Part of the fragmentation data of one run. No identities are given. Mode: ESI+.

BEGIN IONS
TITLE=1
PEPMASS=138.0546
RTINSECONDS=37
138.0539 100
126.0495 8
116.0695 7
110.0257 7
78.0338 6
92.0259 6
96.0448 6
95.0686 6
95.0861 5
103.0072 5
94.0666 5
97.9929 5
123.0692 4
136.0403 4
121.0381 4
END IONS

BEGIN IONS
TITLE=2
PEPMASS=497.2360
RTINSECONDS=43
497.2350 100
495.2493 8
494.2664 7
126.0556 4
398.0988 4
291.9355 4
206.9985 4
406.2175 4
300.2117 3
324.1883 3
394.2166 3
288.0966 3
339.2144 3
198.0738 3
303.1937 3
495.1942 3
173.0760 3
216.9338 3
322.9365 3
349.9250 3
353.0986 3
131.9731 2
END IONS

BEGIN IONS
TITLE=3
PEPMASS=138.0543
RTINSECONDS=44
138.0550 100
119.0319 13
94.0659 11
82.0395 7
110.0371 7
118.0770 6
120.0526 6
136.0695 5
92.0588 4
END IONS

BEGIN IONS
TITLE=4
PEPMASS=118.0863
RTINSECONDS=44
118.0869 100
100.0768 11
END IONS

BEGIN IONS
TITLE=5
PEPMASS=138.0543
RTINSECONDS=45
138.0542 100
119.0338 10
94.0648 10
112.0161 5
124.0497 5
99.9450 5
128.0146 5
91.0535 4
128.9389 4
135.0496 4
126.0430 3
83.0476 3
120.0165 3
96.0423 3
101.1050 3
100.8804 3
END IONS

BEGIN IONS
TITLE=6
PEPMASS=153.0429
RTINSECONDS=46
153.0392 100
110.0354 26
136.0249 22
133.0492 13
135.0343 13
135.0942 12
83.0219 11
84.0143 11
128.0450 10
134.0603 10
130.0262 10
106.0696 9
END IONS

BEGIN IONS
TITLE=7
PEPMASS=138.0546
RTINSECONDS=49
138.0545 100
119.0376 22
133.0592 11
124.0533 10
109.0612 9
125.0362 7
96.0468 6
120.0418 5
END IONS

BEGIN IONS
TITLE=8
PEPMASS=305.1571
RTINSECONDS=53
305.1550 100
199.1783 11
235.1063 11
190.0889 8
263.1414 8
257.0046 6
303.1360 6
160.1310 6
213.8910 6
83.0807 5
245.0007 5
270.1031 5
294.0470 5
95.0844 5
188.0691 5
244.1149 5
86.0962 5
93.0557 5
127.0540 5
275.0601 5
186.0935 5
158.0812 5
END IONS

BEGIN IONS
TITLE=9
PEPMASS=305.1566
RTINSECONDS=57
305.1571 100
294.0965 11
177.1325 10
253.8151 9
271.1136 9
303.1489 9
84.9560 8
172.8708 8
240.9989 8
116.0692 7
277.0179 7
157.1313 7
180.8940 7
158.0969 6
226.0737 6
142.0961 6
161.9735 6
249.9696 6
303.1941 6
133.0621 6
145.9583 6
164.0929 6
END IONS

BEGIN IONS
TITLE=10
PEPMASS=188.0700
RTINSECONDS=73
146.0627 100
188.0727 99
181.9533 41
136.9593 30
118.9408 27
143.0679 27
144.0785 27
114.9701 24
163.9442 23
84.0841 22
142.0721 21
159.9711 21
145.9327 21
164.9149 20
123.0871 18
177.0384 18
118.0595 18
153.9576 17
97.9705 16
141.9559 16
115.0587 15
143.1151 15
END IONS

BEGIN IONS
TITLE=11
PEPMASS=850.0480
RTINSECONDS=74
808.0021 100
809.0050 15
655.9753 13
245.9362 12
850.0401 10
675.9802 9
154.9986 7
228.9129 7
693.9939 7
411.3683 7
563.1768 7
523.9554 6
317.9369 6
183.9485 6
563.9582 6
243.9403 6
503.9037 5
247.9353 5
695.9960 5
810.0160 5
428.0140 5
319.9257 5
END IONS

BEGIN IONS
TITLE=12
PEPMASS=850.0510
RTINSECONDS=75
808.0011 100
809.0115 19
850.0516 16
175.9879 11
675.9824 8
339.9427 7
245.9321 7
319.9301 7
359.9428 6
317.9555 5
227.9268 5
232.9171 5
655.9744 4
248.9150 4
287.9965 4
752.0329 4
790.0145 4
185.9846 3
563.9642 3
676.0212 3
408.6850 3
521.9601 3
END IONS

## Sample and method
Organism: Homo sapiens
Acquired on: maXis
Study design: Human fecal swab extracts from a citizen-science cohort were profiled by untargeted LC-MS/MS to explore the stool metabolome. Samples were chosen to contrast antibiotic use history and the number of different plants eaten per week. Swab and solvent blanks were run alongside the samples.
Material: feces (swab extract)
Extract: 90% ethanol
Title: AMG 500 09202016
Keywords: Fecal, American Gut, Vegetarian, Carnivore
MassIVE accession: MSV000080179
